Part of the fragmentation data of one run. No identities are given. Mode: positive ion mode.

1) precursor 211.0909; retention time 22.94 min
(84.9599 2) | (167.0610 1) | (169.0765 12) | (170.0801 2) | (185.0720 2) | (192.0680 2) | (193.0765 42) | (194.0800 7) | (211.0871 100)

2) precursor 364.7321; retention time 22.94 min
(136.9314 30) | (184.9436 12) | (188.9187 100) | (192.9583 77) | (192.9864 11) | (196.9498 12) | (206.9282 30) | (210.9683 80) | (212.9823 16) | (224.9387 24) | (228.9784 73) | (246.9867 12) | (293.1811 12) | (311.1878 11) | (314.2108 13) | (318.9242 13) | (323.2257 23) | (331.2148 14) | (333.2507 12) | (339.2187 16) | (341.2366 34) | (359.2468 12)

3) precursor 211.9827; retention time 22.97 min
(84.9599 3) | (167.0606 3) | (169.0764 24) | (170.0795 3) | (185.0713 6) | (192.0684 4) | (193.0765 100) | (194.0799 15)

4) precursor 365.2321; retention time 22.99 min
(136.9302 28) | (154.9419 38) | (172.9539 35) | (180.9611 23) | (188.9181 71) | (192.9590 100) | (206.9284 38) | (210.9691 96) | (214.9595 19) | (224.9389 47) | (228.9809 86) | (230.9917 18) | (231.0653 16) | (246.9889 33) | (285.2789 15) | (311.1892 27) | (313.2030 27) | (314.2045 15) | (321.2122 16) | (325.0207 15) | (333.2481 47) | (341.2387 67)

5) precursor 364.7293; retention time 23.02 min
(79.0527 8) | (87.0631 7) | (93.0705 9) | (136.9327 38) | (154.9415 15) | (188.9194 24) | (192.9586 63) | (196.0956 8) | (210.9680 100) | (214.9610 10) | (224.9406 7) | (228.9804 21) | (232.9692 9) | (244.9940 10) | (274.9136 13) | (299.0556 7) | (309.1751 7) | (311.1905 33) | (324.3256 10) | (331.2178 9) | (334.2509 7) | (341.2375 21)

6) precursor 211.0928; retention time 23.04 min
(84.9600 3) | (167.0605 3) | (169.0763 30) | (170.0798 5) | (185.0714 7) | (192.0685 5) | (193.0764 100) | (194.0798 16)

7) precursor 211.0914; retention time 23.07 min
(84.9600 3) | (167.0614 3) | (169.0766 30) | (170.0794 3) | (185.0715 6) | (192.0683 5) | (193.0766 100) | (194.0796 17)

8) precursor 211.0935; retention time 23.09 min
(84.9600 4) | (167.0606 3) | (169.0766 26) | (170.0802 3) | (185.0713 6) | (192.0686 4) | (193.0765 100) | (194.0799 16)

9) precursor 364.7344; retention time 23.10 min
(71.0869 19) | (95.0510 18) | (95.0877 18) | (188.9190 70) | (192.9574 100) | (206.9281 27) | (210.9687 61) | (228.9770 22) | (229.9802 14) | (238.0334 16) | (249.9878 14) | (273.1359 19) | (283.0490 14) | (285.2794 15) | (299.0925 16) | (299.1900 17) | (300.9173 30) | (311.1881 31) | (312.1949 26) | (321.0927 15) | (327.2351 19) | (341.2394 31)

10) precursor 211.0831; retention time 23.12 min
(84.9599 4) | (167.0606 2) | (169.0765 28) | (170.0798 3) | (185.0716 5) | (192.0688 5) | (193.0766 100) | (194.0797 17)

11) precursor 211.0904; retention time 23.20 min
(84.9597 3) | (167.0610 1) | (169.0764 14) | (170.0799 2) | (185.0712 3) | (192.0684 3) | (193.0764 47) | (194.0798 7) | (211.0871 100)

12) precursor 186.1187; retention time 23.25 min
(56.9642 14) | (58.9596 4) | (74.9320 4) | (84.0306 4) | (84.9594 100) | (86.0958 6) | (95.0875 4) | (97.9685 5) | (97.9926 12) | (99.9698 4) | (100.0249 6) | (100.9359 5) | (101.0086 4) | (101.9500 31) | (102.9518 5) | (116.9719 9) | (118.9440 5) | (119.9744 4) | (127.9778 5) | (129.9715 4) | (134.9444 4) | (149.0134 6)

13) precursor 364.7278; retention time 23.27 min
(84.9599 15) | (95.0857 14) | (127.1118 13) | (136.9310 60) | (154.9417 32) | (172.9513 10) | (179.9747 10) | (188.9197 39) | (192.9577 100) | (210.9683 79) | (224.9398 10) | (228.9814 37) | (246.9890 12) | (285.1381 11) | (311.1896 35) | (313.2082 11) | (315.2364 11) | (331.2172 10) | (333.2546 10) | (335.2488 11) | (341.2362 14) | (342.2520 13)

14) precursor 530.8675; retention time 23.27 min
(87.0819 9) | (89.0595 20) | (95.0485 10) | (95.0865 14) | (127.1114 9) | (192.9559 9) | (293.1797 14) | (295.1934 15) | (311.1846 13) | (341.2352 14) | (361.1853 9) | (393.1718 12) | (405.1579 12) | (417.1600 11) | (430.1755 14) | (431.1886 26) | (432.1882 13) | (444.6813 9) | (447.1859 25) | (449.1996 100) | (450.2007 37) | (467.2162 14)

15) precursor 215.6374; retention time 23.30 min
(56.9646 13) | (67.0546 13) | (74.9304 43) | (82.0145 13) | (84.0086 39) | (84.9599 100) | (85.9632 12) | (86.9568 15) | (97.1021 18) | (97.9917 44) | (102.0202 19) | (112.9902 12) | (116.0024 21) | (131.0013 51) | (131.9310 21) | (133.9305 24) | (134.0113 13) | (136.9305 15) | (140.9200 12) | (149.0125 21) | (195.0836 15) | (213.0923 51)

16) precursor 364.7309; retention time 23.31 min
(83.0858 16) | (84.9604 25) | (136.9313 60) | (154.9406 26) | (172.9397 17) | (188.9197 34) | (192.9573 62) | (210.9689 100) | (215.0938 12) | (224.9377 23) | (228.9788 88) | (256.8963 16) | (263.0056 15) | (293.1829 34) | (300.9342 12) | (311.1931 27) | (313.2028 18) | (315.8840 16) | (321.0916 16) | (341.2355 29) | (342.2464 12) | (344.9600 17)

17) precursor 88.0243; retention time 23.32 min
(55.9343 7) | (55.9805 38) | (56.9644 48) | (57.9347 12) | (58.0646 6) | (68.0504 13) | (68.9521 6) | (70.0135 7) | (70.0653 100) | (71.9413 10) | (72.0441 8) | (72.9371 54) | (78.9989 9) | (80.9405 15) | (81.9381 15) | (82.9790 13) | (82.9972 7) | (84.9462 6)

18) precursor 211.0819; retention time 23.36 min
(84.9600 5) | (167.0608 2) | (169.0765 31) | (170.0797 3) | (185.0716 6) | (192.0690 4) | (193.0763 100) | (194.0796 16)

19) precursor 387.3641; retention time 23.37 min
(57.0698 32) | (71.0487 19) | (71.0853 57) | (85.1021 36) | (131.0031 23) | (136.9314 31) | (188.9161 15) | (192.9582 100) | (210.9685 77) | (219.1769 28) | (220.1813 17) | (228.9763 34) | (229.0778 14) | (285.0457 13) | (303.0788 15) | (305.0184 15) | (311.1890 51) | (313.2105 22) | (314.2072 13) | (324.3300 17) | (361.2798 29) | (373.1462 13)

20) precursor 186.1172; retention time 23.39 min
(55.9338 4) | (56.9642 7) | (71.0861 5) | (72.9359 4) | (84.0289 4) | (84.9598 100) | (88.9523 4) | (97.9924 19) | (98.9735 5) | (100.9355 5) | (101.9503 30) | (102.9707 8) | (113.9642 4) | (116.9719 10) | (117.9796 12) | (118.9450 7) | (119.0013 3) | (126.9676 6) | (134.9429 3) | (136.9560 4) | (145.0105 3) | (149.0114 4)

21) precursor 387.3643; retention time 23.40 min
(71.0857 54) | (85.1015 80) | (136.9299 44) | (172.9500 18) | (174.9464 22) | (192.9575 100) | (194.9909 17) | (202.0139 14) | (205.0222 17) | (210.9694 55) | (219.0914 15) | (220.1830 26) | (228.9786 56) | (263.0070 16) | (294.1823 14) | (296.2003 17) | (311.1915 72) | (313.2068 36) | (321.2312 26) | (361.2785 20) | (363.2808 14) | (371.2297 22)

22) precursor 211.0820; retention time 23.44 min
(84.9597 4) | (167.0607 3) | (169.0765 31) | (170.0796 3) | (185.0714 7) | (192.0688 4) | (193.0763 100) | (194.0799 14)

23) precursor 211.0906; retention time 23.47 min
(84.9598 2) | (167.0600 1) | (169.0764 11) | (170.0800 2) | (185.0714 3) | (192.0686 2) | (193.0764 44) | (194.0798 6) | (211.0870 100)

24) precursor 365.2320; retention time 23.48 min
(57.0691 19) | (71.0845 15) | (136.9310 94) | (154.9425 37) | (172.9522 19) | (188.9196 47) | (192.9579 95) | (194.9076 19) | (210.9674 100) | (211.9708 16) | (228.9792 93) | (229.9779 14) | (245.0847 17) | (246.9906 19) | (248.9421 17) | (293.1775 39) | (300.1960 14) | (311.1891 58) | (312.1901 16) | (331.2184 16) | (333.2456 14) | (341.2393 23)

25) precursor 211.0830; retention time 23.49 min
(84.9597 5) | (167.0607 2) | (169.0764 31) | (170.0796 5) | (185.0715 6) | (192.0686 4) | (193.0764 100) | (194.0797 14)

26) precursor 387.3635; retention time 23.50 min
(71.0860 66) | (84.9598 23) | (85.1019 66) | (95.0867 22) | (131.0007 41) | (136.9302 62) | (154.9442 45) | (192.9557 100) | (202.0520 25) | (203.0741 26) | (210.9684 74) | (214.9146 27) | (219.1765 33) | (228.9780 59) | (263.0576 33) | (295.1952 50) | (307.2489 29) | (311.1888 38) | (313.2024 56) | (343.2697 23) | (361.2821 25) | (375.1605 24)

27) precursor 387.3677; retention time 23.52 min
(71.0857 100) | (84.9593 14) | (85.1012 52) | (85.9627 17) | (136.9310 39) | (149.0202 11) | (154.9427 24) | (176.9637 15) | (192.9574 58) | (210.9704 33) | (211.9685 11) | (226.9146 16) | (228.9793 52) | (246.9918 16) | (293.1800 12) | (311.1892 44) | (312.9112 16) | (343.2680 14) | (362.2787 19) | (371.2283 19) | (375.1594 29) | (385.2943 12)

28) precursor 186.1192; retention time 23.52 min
(58.9600 6) | (69.0701 5) | (72.9377 4) | (74.9306 4) | (84.9597 100) | (86.0268 4) | (86.9924 5) | (97.9922 14) | (99.9874 4) | (100.0248 7) | (100.9371 5) | (101.9506 23) | (110.0078 4) | (116.0023 8) | (116.9735 13) | (117.9783 4) | (118.9449 7) | (118.9671 5) | (119.9738 4) | (127.9665 5) | (128.0196 4) | (163.0228 4)

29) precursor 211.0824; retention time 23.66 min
(84.9596 3) | (167.0605 4) | (169.0764 27) | (170.0796 4) | (185.0715 6) | (192.0684 5) | (193.0763 100) | (194.0798 14)

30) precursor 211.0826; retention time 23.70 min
(84.9603 3) | (167.0608 2) | (169.0762 28) | (170.0799 3) | (185.0711 6) | (192.0688 5) | (193.0765 100) | (194.0802 16)

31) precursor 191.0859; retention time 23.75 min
(56.9653 17) | (58.9601 25) | (66.0193 32) | (68.9818 23) | (70.0661 10) | (76.9280 9) | (82.0137 27) | (84.9593 26) | (86.9923 22) | (97.9916 25) | (100.9893 17) | (110.0090 51) | (121.9666 27) | (123.9639 12) | (128.0194 66) | (129.0210 12) | (131.0013 9) | (133.9617 9) | (135.0435 21) | (165.0692 11) | (189.0692 39) | (191.0853 100)

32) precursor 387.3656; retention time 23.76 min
(69.0693 13) | (71.0853 100) | (83.0853 18) | (85.1005 39) | (107.0854 10) | (131.0018 12) | (136.9306 14) | (174.9538 11) | (192.9570 88) | (210.9676 43) | (218.1239 10) | (219.1795 42) | (220.1793 13) | (228.9797 59) | (267.0534 14) | (274.9180 12) | (275.9625 10) | (293.1797 13) | (311.1881 20) | (325.1663 13) | (331.2176 13) | (361.2799 27)

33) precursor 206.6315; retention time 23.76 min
(71.0846 2) | (84.9597 100) | (85.1008 2) | (85.9633 3) | (102.9715 3) | (125.9864 19) | (131.0035 2) | (143.9975 5) | (149.0127 3) | (167.0243 3) | (169.0753 3) | (190.0320 10) | (193.0765 10)

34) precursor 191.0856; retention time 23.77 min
(58.9601 12) | (66.0189 5) | (68.9812 11) | (74.9316 5) | (83.0866 4) | (84.9598 19) | (86.9929 6) | (95.0494 5) | (97.9915 6) | (99.9873 5) | (110.0092 19) | (112.0066 5) | (116.0018 6) | (118.0355 4) | (121.9669 16) | (123.9642 9) | (128.0190 14) | (131.9613 5) | (133.0335 7) | (135.0442 13) | (189.0702 41) | (191.0856 100)

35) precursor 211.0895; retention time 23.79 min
(84.9597 2) | (167.0606 1) | (169.0764 14) | (170.0793 2) | (185.0719 3) | (192.0689 2) | (193.0765 47) | (194.0801 7) | (211.0872 100)

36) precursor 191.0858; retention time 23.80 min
(56.9646 8) | (58.9599 18) | (62.9282 6) | (66.0190 6) | (68.9822 17) | (82.0139 11) | (84.9604 15) | (86.9941 6) | (96.9880 5) | (97.9914 7) | (98.0956 10) | (110.0085 16) | (110.0202 5) | (111.0100 7) | (121.9661 14) | (123.9639 9) | (128.0196 10) | (131.0010 6) | (133.9618 6) | (187.0475 5) | (189.0708 29) | (191.0859 100)

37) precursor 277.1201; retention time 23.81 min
(58.9606 6) | (76.9706 7) | (83.0848 7) | (84.9594 12) | (97.9913 9) | (99.9872 100) | (100.9909 8) | (117.9956 6) | (152.9474 14) | (170.9578 15) | (183.0688 7) | (188.9682 12) | (193.9731 11) | (206.9802 9) | (211.9850 8) | (213.9243 10) | (215.0196 7) | (229.9966 7) | (255.1250 7) | (255.9831 7) | (261.1003 6) | (269.1249 6)

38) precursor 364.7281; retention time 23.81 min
(88.0210 14) | (136.9321 51) | (154.9413 10) | (172.9525 12) | (174.9485 18) | (176.9634 12) | (179.9744 17) | (188.9194 26) | (192.9572 100) | (197.9839 11) | (206.9673 11) | (209.9636 12) | (210.9679 98) | (228.9784 71) | (232.9625 19) | (288.1201 10) | (291.0881 10) | (311.1908 60) | (313.2057 16) | (323.2281 15) | (339.2209 15) | (341.1208 11)

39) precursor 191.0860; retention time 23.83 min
(58.9604 24) | (66.0182 6) | (68.9819 19) | (81.0703 5) | (82.0142 13) | (84.0111 5) | (84.9599 20) | (86.9921 11) | (97.9916 10) | (98.0967 14) | (110.0094 33) | (111.0110 6) | (121.9663 19) | (123.9643 8) | (128.0198 17) | (131.0018 4) | (133.9605 8) | (135.0427 9) | (149.0952 4) | (188.0621 6) | (189.0700 24) | (191.0866 100)

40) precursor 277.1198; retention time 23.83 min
(58.9594 5) | (84.9597 9) | (99.9874 100) | (102.9485 3) | (117.9987 6) | (152.9476 4) | (167.0225 4) | (170.9594 3) | (174.9921 3) | (188.9693 7) | (193.9748 6) | (194.9082 4) | (196.0085 4) | (206.9775 4) | (210.8980 6) | (211.9852 10) | (215.0081 4) | (216.9535 3) | (219.0610 4) | (225.1165 3) | (229.9931 5) | (234.9605 4)

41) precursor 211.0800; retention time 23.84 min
(84.9599 4) | (167.0606 3) | (169.0764 31) | (170.0797 4) | (185.0712 6) | (192.0686 6) | (193.0765 100) | (194.0799 18)

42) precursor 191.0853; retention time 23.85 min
(58.9601 25) | (62.9289 10) | (66.0189 22) | (68.9820 20) | (76.9710 12) | (82.0140 32) | (84.9602 14) | (86.9935 16) | (97.9919 10) | (98.0963 11) | (110.0085 31) | (111.0106 12) | (121.9664 12) | (123.9646 14) | (128.0194 41) | (131.9606 15) | (133.0343 12) | (133.9595 13) | (135.0459 18) | (149.0148 11) | (189.0707 46) | (191.0860 100)

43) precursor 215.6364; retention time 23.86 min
(58.9601 11) | (83.0867 15) | (84.0094 52) | (84.9598 100) | (85.9623 12) | (90.9024 12) | (97.9908 36) | (102.0204 28) | (112.0246 13) | (125.9893 11) | (131.0014 26) | (131.9308 15) | (133.9283 18) | (135.9284 24) | (149.0118 65) | (167.0231 13) | (170.9579 13) | (189.0418 15) | (195.0315 11) | (195.0817 21) | (213.0918 26) | (214.0984 12)

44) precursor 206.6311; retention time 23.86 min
(70.9941 2) | (84.9597 100) | (97.9916 2) | (118.9466 2) | (120.0449 2) | (125.9868 10) | (146.0301 3) | (146.0610 2) | (169.0773 11) | (178.0321 2) | (190.0322 8) | (193.0772 15)

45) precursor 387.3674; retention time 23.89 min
(57.0689 23) | (71.0860 79) | (83.0846 26) | (85.1010 100) | (99.1183 24) | (136.9298 35) | (149.0247 21) | (172.9542 16) | (192.9586 84) | (210.9694 85) | (219.1779 79) | (228.9793 28) | (241.0436 16) | (273.1155 14) | (293.1770 14) | (311.1920 32) | (312.1934 17) | (313.2056 39) | (351.2252 14) | (375.1589 16) | (375.1810 14) | (385.3525 15)

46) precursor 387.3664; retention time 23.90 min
(57.0691 17) | (69.0690 24) | (71.0854 100) | (84.9594 24) | (85.1016 57) | (95.0851 14) | (98.9769 17) | (99.1183 17) | (136.9324 49) | (172.9548 16) | (174.9474 17) | (192.9567 70) | (210.9679 65) | (219.1782 71) | (228.9796 68) | (244.9961 17) | (246.9882 20) | (303.1209 18) | (303.1825 19) | (311.1897 34) | (313.2084 21) | (375.1612 42)

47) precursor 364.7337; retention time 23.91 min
(84.9599 12) | (95.0847 9) | (136.9314 33) | (154.9428 23) | (172.9544 13) | (174.9502 10) | (188.9179 19) | (192.9572 83) | (210.9683 100) | (228.9775 40) | (230.9940 10) | (240.0347 9) | (243.0541 13) | (275.0468 9) | (285.1110 10) | (293.1800 14) | (311.1903 21) | (312.1912 11) | (313.2065 25) | (323.2232 12) | (333.2502 14) | (341.2361 25)

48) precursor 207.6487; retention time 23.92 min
(84.9599 27) | (125.9865 2) | (167.0605 3) | (169.0764 31) | (185.0718 5) | (192.0689 5) | (193.0764 100)

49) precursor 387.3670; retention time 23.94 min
(57.0701 19) | (71.0854 100) | (85.1011 84) | (95.0479 9) | (114.1359 9) | (136.9310 17) | (154.9404 9) | (167.0193 11) | (174.9457 12) | (192.9570 75) | (210.9696 40) | (219.1777 20) | (228.9787 29) | (295.2127 9) | (303.1146 9) | (309.1749 13) | (311.1888 17) | (313.2083 23) | (314.2074 15) | (325.1670 9) | (331.2161 12) | (375.1637 9)

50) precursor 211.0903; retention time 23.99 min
(84.9599 2) | (167.0610 1) | (169.0766 13) | (170.0791 2) | (185.0714 3) | (192.0687 2) | (193.0766 44) | (194.0807 6) | (211.0872 100)

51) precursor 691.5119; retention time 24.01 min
(81.0698 2) | (95.0858 2) | (219.2115 3) | (237.2218 9) | (238.2253 2) | (239.2372 10) | (280.2645 5) | (311.2587 3) | (313.2742 3) | (549.4887 100) | (550.4924 40) | (551.4958 8)

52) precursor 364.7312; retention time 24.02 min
(71.0853 14) | (85.1002 20) | (136.9312 50) | (154.9422 23) | (182.0063 20) | (183.0684 16) | (188.9176 29) | (192.9580 100) | (206.9288 12) | (210.9681 55) | (228.9778 45) | (232.9716 11) | (246.9908 12) | (285.2787 10) | (293.1796 21) | (311.1899 30) | (313.2069 15) | (323.2274 12) | (331.2120 18) | (341.2368 37) | (342.2391 16) | (363.2110 12)

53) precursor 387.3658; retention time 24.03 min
(57.0695 39) | (69.0701 17) | (71.0857 100) | (85.1009 58) | (99.1164 15) | (136.9328 11) | (149.0252 12) | (192.9576 39) | (210.9681 57) | (219.1802 15) | (220.1795 13) | (223.0127 9) | (228.9792 43) | (229.9849 8) | (291.0914 9) | (295.2150 10) | (303.1815 9) | (311.1905 29) | (331.2107 9) | (347.1546 9) | (362.2798 10) | (375.1598 15)

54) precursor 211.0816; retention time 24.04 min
(84.9600 5) | (167.0600 3) | (169.0766 31) | (170.0791 4) | (185.0716 6) | (192.0684 6) | (193.0763 100) | (194.0796 18)

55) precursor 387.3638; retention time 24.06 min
(57.0700 11) | (71.0855 100) | (72.0884 14) | (83.0858 8) | (85.1017 28) | (97.1018 8) | (111.1158 9) | (136.9327 14) | (172.9515 10) | (192.9576 38) | (210.9678 52) | (219.1781 36) | (228.9791 40) | (283.2644 9) | (291.1372 8) | (295.1953 12) | (296.3331 13) | (311.1902 28) | (312.1961 8) | (313.2036 32) | (375.1631 10) | (385.2911 11)

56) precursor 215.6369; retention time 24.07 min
(56.9650 11) | (58.9597 16) | (69.0696 11) | (82.0153 13) | (84.0097 82) | (84.9595 100) | (92.9017 18) | (97.9911 51) | (100.9909 16) | (102.0215 15) | (113.9858 11) | (116.0035 9) | (125.9851 11) | (131.0020 49) | (132.9026 8) | (133.9677 10) | (135.9279 10) | (149.0128 14) | (195.0847 23) | (197.0498 10) | (213.0926 39) | (214.0921 11)

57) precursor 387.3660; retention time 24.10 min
(57.0700 30) | (67.0533 14) | (69.0695 11) | (71.0856 100) | (85.1017 61) | (127.1133 12) | (136.9297 11) | (149.0245 11) | (154.9397 13) | (172.9512 17) | (192.9574 49) | (210.9680 32) | (219.1794 34) | (221.1723 13) | (228.9795 24) | (305.9513 10) | (311.1913 26) | (313.2037 30) | (328.9827 11) | (371.2300 20) | (375.1622 14) | (385.2914 21)

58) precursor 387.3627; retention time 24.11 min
(57.0707 18) | (71.0857 100) | (72.0890 8) | (85.1012 64) | (86.1034 8) | (95.0857 8) | (136.9316 19) | (192.9575 26) | (210.9677 43) | (219.1788 24) | (228.9788 31) | (241.0427 7) | (271.0267 7) | (291.1128 8) | (293.1778 9) | (311.1870 14) | (312.1934 8) | (313.2054 21) | (331.2127 11) | (341.2381 8) | (361.2800 10) | (362.2815 8)

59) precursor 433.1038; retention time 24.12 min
(90.9761 19) | (108.0444 58) | (109.1007 14) | (154.9406 16) | (158.9662 18) | (185.0110 17) | (290.9362 15) | (311.2948 32) | (313.2043 32) | (351.1327 63) | (369.1433 48) | (371.2278 24) | (387.1510 100) | (388.1566 19) | (393.1675 23) | (405.1622 89) | (406.1657 23) | (407.1614 21) | (429.1632 16) | (430.2114 17) | (431.1876 22) | (433.1019 15)

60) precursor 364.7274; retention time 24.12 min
(71.0862 32) | (81.0702 34) | (82.0376 39) | (85.1022 40) | (87.0269 46) | (125.9866 29) | (188.9176 59) | (192.9572 83) | (210.9677 65) | (228.9790 88) | (293.1805 85) | (311.1902 99) | (312.1895 44) | (313.2079 39) | (321.0897 37) | (321.2127 35) | (323.2291 68) | (326.3423 39) | (333.2526 36) | (339.2237 34) | (340.1649 31) | (341.2365 100)

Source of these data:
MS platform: maXis
Study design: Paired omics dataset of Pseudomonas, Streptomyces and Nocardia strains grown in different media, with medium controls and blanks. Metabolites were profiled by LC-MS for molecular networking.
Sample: run type: blank
Title: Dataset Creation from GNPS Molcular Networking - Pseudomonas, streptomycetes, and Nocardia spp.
